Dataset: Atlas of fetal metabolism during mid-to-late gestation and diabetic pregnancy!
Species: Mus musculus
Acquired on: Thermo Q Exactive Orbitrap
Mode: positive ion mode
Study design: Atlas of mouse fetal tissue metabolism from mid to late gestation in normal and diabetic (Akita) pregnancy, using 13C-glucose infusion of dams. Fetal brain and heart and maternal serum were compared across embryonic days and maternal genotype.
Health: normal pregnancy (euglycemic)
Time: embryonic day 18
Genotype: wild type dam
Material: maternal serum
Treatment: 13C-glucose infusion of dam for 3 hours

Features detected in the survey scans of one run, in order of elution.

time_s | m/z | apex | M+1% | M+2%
954 | 204.1589 | 4.9e3 | - | -
954 | 236.1118 | 4.9e3 | - | -
954 | 460.8192 | 4.8e3 | - | -
954 | 220.8956 | 4.6e3 | - | -
954 | 300.2003 | 4.5e3 | - | -
954 | 620.8417 | 4.0e3 | - | -
957 | 215.0757 | 1.0e4 | - | -
957 | 252.0243 | 5.6e3 | - | -
961 | 340.9143 | 3.1e4 | - | -
961 | 306.9270 | 1.2e4 | - | -
961 | 440.8740 | 1.1e4 | - | -
961 | 246.9221 | 7.0e3 | - | -
961 | 255.0681 | 5.9e3 | - | -
961 | 126.0547 | 5.4e3 | - | -
964 | 144.9270 | 1.5e5 | - | -
964 | 184.9194 | 7.1e4 | - | -
964 | 218.9479 | 4.2e4 | - | -
964 | 362.8960 | 2.7e4 | - | -
964 | 406.8858 | 2.3e4 | - | -
964 | 296.0502 | 2.3e4 | - | -
964 | 524.8552 | 1.5e4 | - | -
964 | 262.9369 | 1.4e4 | - | -
964 | 462.8554 | 1.2e4 | - | -
964 | 528.8269 | 1.2e4 | - | -
964 | 266.9136 | 1.2e4 | - | -
964 | 188.0266 | 8.8e3 | - | -
964 | 225.9664 | 8.1e3 | - | -
964 | 335.1561 | 5.1e3 | - | -
964 | 204.9122 | 5.1e3 | - | -
968 | 250.8907 | 3.6e4 | - | -
968 | 186.9113 | 3.2e4 | - | -
968 | 226.9035 | 2.8e4 | - | -
968 | 362.0215 | 1.6e4 | - | -
968 | 328.9086 | 1.4e4 | - | -
968 | 204.9220 | 1.4e4 | - | -
968 | 145.0183 | 1.4e4 | - | -
968 | 424.0217 | 1.1e4 | - | -
968 | 284.9189 | 1.1e4 | - | -
968 | 306.9007 | 1.1e4 | - | -
968 | 490.8678 | 9.9e3 | - | -
968 | 117.0698 | 9.5e3 | - | -
968 | 270.8931 | 9.5e3 | - | -
968 | 384.8780 | 9.2e3 | - | -
968 | 608.8372 | 8.2e3 | - | -
968 | 310.9107 | 7.6e3 | - | -
968 | 202.9328 | 7.3e3 | - | -
968 | 331.9303 | 7.2e3 | - | -
968 | 612.8097 | 7.2e3 | - | -
968 | 692.8201 | 6.8e3 | - | -
968 | 228.9090 | 6.6e3 | - | -
968 | 550.8092 | 6.4e3 | - | -
971 | 266.8959 | 1.8e4 | - | -
971 | 402.0140 | 1.4e4 | - | -
971 | 542.8548 | 1.1e4 | - | -
971 | 356.8544 | 9.7e3 | - | -
971 | 115.0753 | 7.6e3 | - | -
975 | 444.8480 | 1.4e4 | - | -
975 | 163.0289 | 1.1e4 | - | -
975 | 173.1359 | 9.3e3 | - | -
975 | 506.8472 | 9.1e3 | - | -
975 | 95.0605 | 5.7e3 | - | -
978 | 121.0187 | 7.9e3 | - | -
978 | 238.1790 | 6.7e3 | - | -
981 | 142.0051 | 3.5e4 | - | -
988 | 102.0551 | 2.1e4 | - | -
991 | 256.0578 | 7.1e4 | - | -
991 | 140.9710 | 7.1e4 | - | -
991 | 180.9633 | 4.4e4 | - | -
991 | 70.3154 | 3.7e4 | - | -
994 | 128.9474 | 3.5e5 | - | -
994 | 168.9394 | 2.1e5 | - | -
994 | 128.9418 | 1.6e5 | - | -
994 | 212.0319 | 5.8e4 | - | -
994 | 378.8774 | 3.7e4 | - | -
994 | 171.0987 | 2.7e4 | - | -
998 | 168.8862 | 3.7e5 | - | -
998 | 168.9701 | 3.5e5 | - | -
998 | 168.9522 | 2.3e5 | - | -
998 | 727.8173 | 2.2e5 | - | -
998 | 128.9320 | 1.8e5 | - | -
998 | 234.9575 | 1.6e5 | - | -
998 | 234.8202 | 1.6e5 | - | -
998 | 168.9192 | 1.5e5 | - | -
998 | 506.8719 | 1.5e5 | - | -
998 | 811.7996 | 1.5e5 | - | -
998 | 296.9742 | 1.0e5 | - | -
998 | 528.8537 | 9.6e4 | - | -
998 | 915.7916 | 9.2e4 | - | -
998 | 274.7870 | 8.8e4 | - | -
998 | 274.9596 | 8.6e4 | - | -
998 | 296.9331 | 8.4e4 | - | -
998 | 484.8933 | 7.9e4 | - | -
998 | 706.3372 | 6.9e4 | - | -
998 | 318.9633 | 6.8e4 | - | -
998 | 168.9313 | 6.6e4 | - | -
998 | 206.9425 | 6.5e4 | - | -
998 | 602.3464 | 5.6e4 | - | -
998 | 948.7621 | 4.2e4 | - | -
998 | 274.9858 | 3.9e4 | - | -
998 | 212.9700 | 3.7e4 | - | -
